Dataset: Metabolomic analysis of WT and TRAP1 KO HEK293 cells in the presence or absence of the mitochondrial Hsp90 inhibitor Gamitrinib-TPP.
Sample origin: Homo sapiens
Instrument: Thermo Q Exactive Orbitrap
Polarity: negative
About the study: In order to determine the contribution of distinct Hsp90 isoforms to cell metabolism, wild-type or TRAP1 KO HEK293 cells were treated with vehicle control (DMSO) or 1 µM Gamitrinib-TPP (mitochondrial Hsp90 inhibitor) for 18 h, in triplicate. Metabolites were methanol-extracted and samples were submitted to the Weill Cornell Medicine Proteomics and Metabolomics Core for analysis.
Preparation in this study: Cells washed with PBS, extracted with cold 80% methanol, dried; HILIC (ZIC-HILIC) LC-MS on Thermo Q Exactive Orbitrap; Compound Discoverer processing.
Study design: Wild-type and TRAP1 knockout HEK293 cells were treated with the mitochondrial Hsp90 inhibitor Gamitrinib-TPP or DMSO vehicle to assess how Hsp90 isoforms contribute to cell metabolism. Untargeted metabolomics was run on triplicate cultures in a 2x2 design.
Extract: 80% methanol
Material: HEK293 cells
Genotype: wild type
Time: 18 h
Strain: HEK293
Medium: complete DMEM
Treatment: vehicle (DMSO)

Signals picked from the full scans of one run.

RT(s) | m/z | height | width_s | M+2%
474 | 232.979 | 2.4e5 | 77 | -
474 | 224.023 | 3.1e4 | 45 | -
474 | 256.060 | 2.8e4 | 23 | -
474 | 285.026 | 2.7e4 | 32 | -
476 | 368.977 | 2.8e4 | 38 | -
476 | 389.071 | 2.8e4 | 12 | -
476 | 256.996 | 2.7e4 | 14 | -
477 | 285.086 | 2.6e5 | 18 | -
477 | 124.004 | 8.8e4 | 12 | -
477 | 367.089 | 8.0e4 | 18 | -
477 | 141.023 | 7.3e4 | 136 | -
477 | 301.060 | 2.9e4 | 10 | -
477 | 221.025 | 2.5e4 | 33 | -
478 | 92.975 | 4.5e5 | 58 | -
478 | 307.068 | 5.0e4 | 14 | -
478 | 119.039 | 2.9e4 | 21 | -
480 | 299.071 | 3.6e4 | 16 | -
480 | 149.042 | 3.1e4 | 14 | -
480 | 261.041 | 2.7e4 | 14 | -
481 | 206.002 | 1.7e5 | 18 | -
481 | 116.929 | 9.3e4 | 162 | -
481 | 372.059 | 4.0e4 | 15 | -
481 | 246.021 | 3.9e4 | 13 | -
481 | 290.056 | 3.6e4 | 15 | -
481 | 352.043 | 3.4e4 | 17 | -
481 | 374.116 | 3.1e4 | 14 | -
482 | 89.021 | 2.2e5 | 4 | -
482 | 192.034 | 5.5e4 | 13 | -
482 | 242.065 | 4.9e4 | 25 | -
482 | 216.031 | 4.0e4 | 15 | -
482 | 219.078 | 3.6e4 | 10 | -
483 | 149.043 | 5.8e4 | 11 | -
483 | 100.041 | 5.2e4 | 19 | -
483 | 374.143 | 3.0e4 | 13 | -
483 | 449.092 | 3.0e4 | 19 | -
483 | 454.062 | 2.7e4 | 15 | -
483 | 306.033 | 2.6e4 | 15 | -
485 | 319.077 | 2.5e5 | 13 | -
485 | 244.032 | 7.2e4 | 17 | -
485 | 315.097 | 5.1e4 | 10 | -
485 | 270.040 | 4.4e4 | 10 | -
485 | 173.007 | 2.9e4 | 18 | -
485 | 336.011 | 2.8e4 | 9 | -
486 | 292.140 | 2.7e5 | 17 | -
486 | 89.047 | 2.1e5 | 9 | -
486 | 208.935 | 1.6e5 | 48 | -
486 | 218.103 | 1.3e5 | 8 | -
486 | 188.036 | 1.1e5 | 18 | -
486 | 289.986 | 8.1e4 | 11 | -
486 | 269.979 | 7.5e4 | 14 | -
486 | 210.932 | 6.4e4 | 47 | -
486 | 211.009 | 5.8e4 | 19 | -
486 | 172.098 | 3.6e4 | 18 | -
486 | 215.033 | 2.6e4 | 18 | -
486 | 388.036 | 2.6e4 | 13 | -
487 | 105.019 | 1.4e5 | 154 | -
487 | 312.050 | 1.3e5 | 18 | -
487 | 135.045 | 1.1e5 | 14 | -
487 | 394.053 | 6.5e4 | 17 | -
487 | 322.009 | 6.2e4 | 14 | -
487 | 208.000 | 5.7e4 | 18 | -
487 | 290.983 | 4.9e4 | 8 | -
487 | 476.056 | 4.7e4 | 8 | -
487 | 232.026 | 4.3e4 | 17 | -
487 | 342.060 | 3.7e4 | 9 | -
487 | 271.975 | 3.3e4 | 12 | -
487 | 536.064 | 2.5e4 | 10 | -
488 | 270.976 | 2.6e5 | 15 | -
488 | 260.057 | 2.2e5 | 13 | -
488 | 233.021 | 2.1e5 | 18 | -
488 | 129.017 | 1.8e5 | 14 | -
488 | 89.046 | 1.8e5 | 10 | -
488 | 187.002 | 1.1e5 | 18 | -
488 | 192.998 | 9.9e4 | 14 | -
488 | 124.004 | 9.6e4 | 14 | -
488 | 185.012 | 9.4e4 | 15 | -
488 | 343.050 | 7.4e4 | 17 | -
488 | 241.031 | 6.1e4 | 14 | -
488 | 293.023 | 4.1e4 | 23 | -
488 | 151.043 | 3.2e4 | 14 | -
490 | 179.056 | 1.9e5 | 13 | -
490 | 287.990 | 1.6e5 | 17 | -
490 | 157.012 | 1.3e5 | 18 | -
490 | 261.047 | 1.1e5 | 14 | -
490 | 217.012 | 1.0e5 | 13 | -
490 | 313.052 | 9.0e4 | 10 | -
490 | 365.044 | 5.5e4 | 10 | -
490 | 142.026 | 3.8e4 | 5 | -
490 | 441.030 | 3.3e4 | 10 | -
490 | 373.061 | 3.1e4 | 12 | -
490 | 155.010 | 2.9e4 | 39 | -
491 | 247.014 | 1.7e5 | 21 | -
491 | 277.024 | 7.5e4 | 13 | -
491 | 335.034 | 7.2e4 | 22 | -
491 | 71.014 | 6.9e4 | 21 | -
491 | 262.990 | 3.6e4 | 17 | -
491 | 133.052 | 3.4e4 | 49 | -
492 | 115.021 | 2.3e5 | 19 | -
492 | 231.036 | 2.0e5 | 22 | -
492 | 221.012 | 1.4e5 | 15 | -
